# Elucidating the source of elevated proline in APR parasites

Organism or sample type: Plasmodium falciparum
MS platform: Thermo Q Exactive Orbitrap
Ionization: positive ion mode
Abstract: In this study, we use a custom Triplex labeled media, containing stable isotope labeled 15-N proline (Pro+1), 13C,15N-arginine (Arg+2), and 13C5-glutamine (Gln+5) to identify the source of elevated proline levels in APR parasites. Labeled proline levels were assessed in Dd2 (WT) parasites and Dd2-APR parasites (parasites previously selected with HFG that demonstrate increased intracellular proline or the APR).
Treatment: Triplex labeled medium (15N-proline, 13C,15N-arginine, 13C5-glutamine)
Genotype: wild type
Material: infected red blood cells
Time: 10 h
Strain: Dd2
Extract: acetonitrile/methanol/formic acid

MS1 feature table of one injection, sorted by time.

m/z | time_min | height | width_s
77.038 | 2.86 | 2.5e5 | 2
74.125 | 2.86 | 2.3e5 | 4
705.139 | 2.87 | 9.1e5 | 10
630.178 | 2.87 | 5.1e5 | 17
683.135 | 2.87 | 3.2e5 | 21
664.138 | 2.87 | 2.3e5 | 11
616.338 | 2.87 | 2.5e5 | 4
108.518 | 2.87 | 2.0e5 | 4
89.507 | 2.88 | 3.4e5 | 2
704.145 | 2.89 | 6.6e5 | 11
648.144 | 2.89 | 3.1e5 | 9
700.095 | 2.89 | 2.6e5 | 12
110.522 | 2.89 | 2.3e5 | 3
77.038 | 2.89 | 2.6e5 | 2
74.352 | 2.90 | 6.5e5 | 3
706.142 | 2.90 | 3.7e5 | 9
703.142 | 2.90 | 1.6e6 | 10
702.110 | 2.90 | 6.4e5 | 10
665.146 | 2.90 | 3.2e5 | 16
665.122 | 2.91 | 3.7e5 | 8
649.149 | 2.91 | 2.4e5 | 23
110.020 | 2.92 | 1.1e6 | 1
462.351 | 2.92 | 3.2e5 | 3
77.038 | 2.94 | 2.3e5 | 4
703.098 | 2.95 | 2.9e5 | 10
701.102 | 2.95 | 5.3e5 | 9
653.139 | 2.96 | 3.7e5 | 8
660.167 | 2.96 | 2.2e5 | 10
223.989 | 2.98 | 2.2e5 | 79
268.101 | 2.99 | 2.3e5 | 10
127.050 | 2.99 | 2.6e5 | 8
267.098 | 3.01 | 1.5e6 | 12
462.351 | 3.03 | 3.5e5 | 2
339.290 | 3.03 | 2.1e5 | 2
462.351 | 3.06 | 3.6e5 | 1
462.351 | 3.09 | 5.1e5 | 2
653.144 | 3.09 | 4.1e5 | 9
220.118 | 3.09 | 3.4e5 | 16
77.038 | 3.10 | 2.2e5 | 2
77.038 | 3.12 | 2.2e5 | 1
113.035 | 3.13 | 5.6e5 | 16
123.092 | 3.14 | 3.2e5 | 49
77.038 | 3.14 | 2.5e5 | 3
462.351 | 3.15 | 6.1e5 | 1
152.071 | 3.16 | 3.4e5 | 24
110.020 | 3.16 | 1.3e6 | 6
118.066 | 3.17 | 9.6e5 | 1
646.189 | 3.19 | 3.7e5 | 12
77.038 | 3.19 | 2.1e5 | 2
462.351 | 3.20 | 3.3e5 | 2
462.351 | 3.26 | 2.5e5 | 1
212.165 | 3.27 | 7.5e5 | 28
462.351 | 3.29 | 3.3e5 | 2
77.038 | 3.29 | 2.5e5 | 6
399.251 | 3.30 | 3.0e5 | 86
110.020 | 3.31 | 1.1e6 | 5
77.038 | 3.36 | 2.4e5 | 5
665.147 | 3.36 | 2.1e5 | 24
462.351 | 3.36 | 4.0e5 | 2
339.290 | 3.38 | 4.4e5 | 2
313.274 | 3.38 | 2.9e5 | 2
637.307 | 3.38 | 2.6e5 | 2
638.573 | 3.38 | 2.3e5 | 2
612.557 | 3.38 | 2.1e5 | 2
731.182 | 3.41 | 5.8e5 | 12
714.155 | 3.41 | 2.5e5 | 12
679.181 | 3.42 | 7.5e5 | 12
114.092 | 3.42 | 6.5e5 | 21
733.179 | 3.42 | 2.0e5 | 12
77.038 | 3.43 | 2.3e5 | 3
732.185 | 3.44 | 2.1e5 | 13
138.055 | 3.45 | 3.1e5 | 27
77.038 | 3.50 | 2.4e5 | 2
123.092 | 3.51 | 3.6e5 | 3
630.157 | 3.51 | 2.8e5 | 11
89.507 | 3.52 | 2.4e5 | 2
203.931 | 3.53 | 7.0e5 | 40
205.928 | 3.53 | 4.5e5 | 37
223.939 | 3.53 | 2.0e5 | 37
90.507 | 3.53 | 2.0e5 | 2
213.983 | 3.53 | 1.1e6 | 9
112.018 | 3.53 | 6.4e5 | 16
140.996 | 3.53 | 5.4e5 | 21
170.961 | 3.53 | 5.2e5 | 3
308.858 | 3.53 | 3.4e5 | 2
205.018 | 3.53 | 3.4e5 | 3
151.938 | 3.53 | 2.9e5 | 3
221.942 | 3.53 | 2.7e5 | 41
142.992 | 3.53 | 2.6e5 | 19
141.959 | 3.54 | 1.3e6 | 7
154.991 | 3.54 | 1.1e6 | 2
149.941 | 3.54 | 9.1e5 | 2
113.964 | 3.54 | 8.3e5 | 2
138.996 | 3.54 | 7.6e5 | 3
146.981 | 3.54 | 7.1e5 | 4
159.970 | 3.54 | 5.8e5 | 3
190.967 | 3.54 | 3.5e5 | 2
108.518 | 3.54 | 2.5e5 | 9
310.855 | 3.54 | 2.2e5 | 2
163.991 | 3.54 | 2.2e5 | 2
